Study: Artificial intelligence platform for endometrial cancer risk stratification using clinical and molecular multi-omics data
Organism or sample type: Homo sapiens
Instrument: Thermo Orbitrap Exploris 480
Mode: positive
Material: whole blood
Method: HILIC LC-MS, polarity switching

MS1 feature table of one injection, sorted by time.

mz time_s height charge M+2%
771.526 76 6.1e5 2 -
879.572 76 5.3e5 - -
876.550 76 4.8e5 - -
242.248 76 1.9e6 - -
639.447 76 1.0e6 2 -
148.097 76 1.0e6 - -
882.598 76 6.0e5 - -
403.357 77 1.7e6 - -
177.066 77 1.6e6 - -
838.572 77 4.9e5 - -
367.284 77 4.6e5 - -
597.449 78 1.4e6 - -
582.245 78 1.1e6 - -
275.049 78 4.5e6 - -
503.409 78 2.1e6 - -
476.306 78 1.8e6 1 -
583.254 78 1.3e6 - -
223.169 78 8.7e5 - -
203.081 78 6.0e5 - -
594.480 78 5.9e5 - -
382.441 78 4.6e5 - -
111.055 79 3.2e6 - -
431.352 79 8.0e5 - -
465.357 79 7.8e5 - -
589.445 79 6.1e5 - -
71.060 79 4.9e5 - -
362.121 80 1.1e6 - -
613.421 80 6.9e5 - -
598.452 80 5.9e5 - -
108.056 80 4.9e6 1 -
384.133 80 2.6e6 1 -
814.572 80 1.7e6 1 -
400.107 80 1.5e6 1 -
344.140 80 1.3e6 - -
295.227 80 1.1e6 - -
846.636 80 1.1e6 1 -
88.066 80 6.7e5 - -
124.076 80 6.6e5 - -
385.167 80 6.6e5 - -
506.428 80 6.4e5 - -
642.566 80 5.8e5 - -
247.156 80 5.6e5 - -
189.078 80 4.7e5 - -
547.218 81 2.5e6 1 -
263.237 81 1.4e6 - -
447.347 81 1.4e6 - -
593.476 81 1.3e6 - -
661.460 81 1.3e6 2 -
848.652 81 1.1e6 1 -
844.619 81 1.1e6 1 -
861.618 81 9.4e5 - -
404.360 81 6.4e5 - -
535.398 81 6.3e5 - -
545.418 81 6.1e5 - -
437.148 81 5.3e5 - -
264.136 81 5.2e5 - -
490.459 81 4.5e5 - -
812.556 82 1.0e6 - -
362.127 82 7.8e5 - -
504.413 82 7.3e5 - -
880.582 82 7.1e5 1 -
683.975 82 5.1e5 - -
148.039 82 4.5e5 - -
183.113 82 2.1e6 - -
859.603 82 1.5e6 - -
372.243 82 1.0e6 - -
491.372 82 9.7e5 - -
97.040 82 9.4e5 - -
245.226 82 8.5e5 - -
360.135 82 4.6e5 - -
860.614 83 1.9e6 - -
136.062 83 1.2e6 - -
160.097 83 7.0e5 - -
282.066 83 5.3e5 - -
415.357 84 6.3e5 - -
169.097 84 5.7e5 - -
499.378 84 5.0e5 - -
250.094 84 4.5e5 - -
111.055 84 5.4e6 - -
858.599 84 3.2e6 - -
282.279 84 1.7e6 1 -
780.591 84 9.4e5 - -
683.474 84 7.6e5 - -
862.627 84 7.0e5 - -
90.957 84 6.8e5 - -
261.104 85 3.9e6 - -
464.282 85 2.8e6 - -
774.543 85 1.1e6 1 -
403.177 85 1.0e6 - -
409.183 85 9.2e5 - -
489.356 85 8.3e5 - -
495.404 85 7.2e5 - -
549.451 85 6.5e5 - -
376.130 85 5.7e5 - -
290.258 85 4.9e5 - -
87.842 85 4.8e5 - -
563.428 86 1.5e6 1 -
840.588 86 9.8e5 1 -
631.432 86 8.8e5 - -
894.599 86 8.5e5 1 -
613.421 86 5.9e5 - -
569.417 86 5.7e5 - -
569.201 86 5.7e5 - -
279.094 86 5.2e5 - -
421.331 86 5.0e5 - -
856.583 86 4.9e6 1 -
619.491 86 4.1e6 1 -
822.636 86 2.7e6 1 -
788.557 86 2.3e6 1 -
633.448 86 1.7e6 - -
92.510 86 1.5e6 - -
85.175 86 1.1e6 - -
852.551 86 9.8e5 1 -
223.105 86 9.3e5 - -
842.603 86 8.7e5 - -
541.262 86 7.1e5 - -
433.367 86 5.9e5 - -
781.594 86 4.9e5 - -
635.464 87 2.6e6 1 -
873.559 87 2.3e6 - -
453.209 87 1.5e6 - -
579.401 87 9.6e5 - -
286.311 87 8.7e5 - -
465.286 87 7.4e5 - -
437.235 87 5.5e5 - -
262.107 87 5.2e5 - -
469.388 88 9.0e5 - -
151.061 88 6.4e5 - -
548.438 88 5.0e5 - -
218.092 89 3.5e6 - -
870.540 89 3.3e6 1 -
868.525 89 1.2e6 1 -
750.542 90 1.2e6 - -
497.236 90 1.1e6 - -
85.287 90 5.7e5 - -
872.555 90 4.6e6 - -
89.843 90 3.1e6 - -
92.734 90 2.6e6 - -
92.510 90 1.9e6 - -
92.845 90 1.4e6 - -
874.564 90 1.4e6 1 -
92.621 90 9.9e5 - -
88.402 90 9.1e5 - -
220.108 90 7.8e5 - -
92.286 90 7.7e5 - -
634.452 90 7.5e5 - -
112.050 90 5.7e5 - -
92.397 90 4.7e5 - -
123.092 90 4.6e5 - -
848.555 91 5.9e6 1 21
89.619 91 5.9e6 - -
764.558 91 2.4e6 1 -
145.076 91 1.8e6 - -
88.290 91 1.8e6 - -
870.599 91 1.0e6 - -
254.212 91 9.7e5 - -
280.264 91 8.8e5 - -
114.066 91 7.0e5 - -
253.253 91 6.1e5 - -
90.290 91 5.5e5 - -
752.556 91 5.3e5 - -
214.253 92 7.5e5 - -
749.530 92 6.4e5 - -
147.055 92 5.7e5 - -
217.702 92 4.9e5 - -
846.537 92 5.6e6 1 -
234.206 92 8.2e5 - -
89.731 93 4.8e6 - -
90.179 93 1.9e6 - -
90.067 94 3.6e6 - -
89.955 94 2.1e6 - -
87.064 94 1.5e6 - -
263.241 94 1.2e6 - -
820.583 94 3.2e6 1 29
332.331 94 1.5e6 - -
748.527 94 9.9e5 - -
89.843 95 3.6e6 - -
838.625 95 2.2e6 1 -
358.228 95 6.7e5 - -
88.051 95 5.5e5 - -
242.284 96 3.5e6 1 -
170.071 96 8.6e5 - -
266.173 96 7.9e5 - -
744.590 96 5.8e5 - -
173.071 97 1.7e6 - -
769.477 98 8.5e5 - -
842.508 98 6.9e5 - -
84.044 98 4.8e5 - -
258.279 98 4.7e6 1 -
86.060 98 4.2e6 - -
116.071 98 2.0e6 - -
228.269 98 9.9e5 - -
785.451 98 7.4e5 - -
724.527 98 5.7e5 - -
304.300 99 6.2e6 1 -
807.671 99 1.5e6 - -
81.070 99 6.7e5 - -
85.076 99 4.5e5 - -
108.056 99 4.6e6 - -
807.473 99 1.6e6 1 -
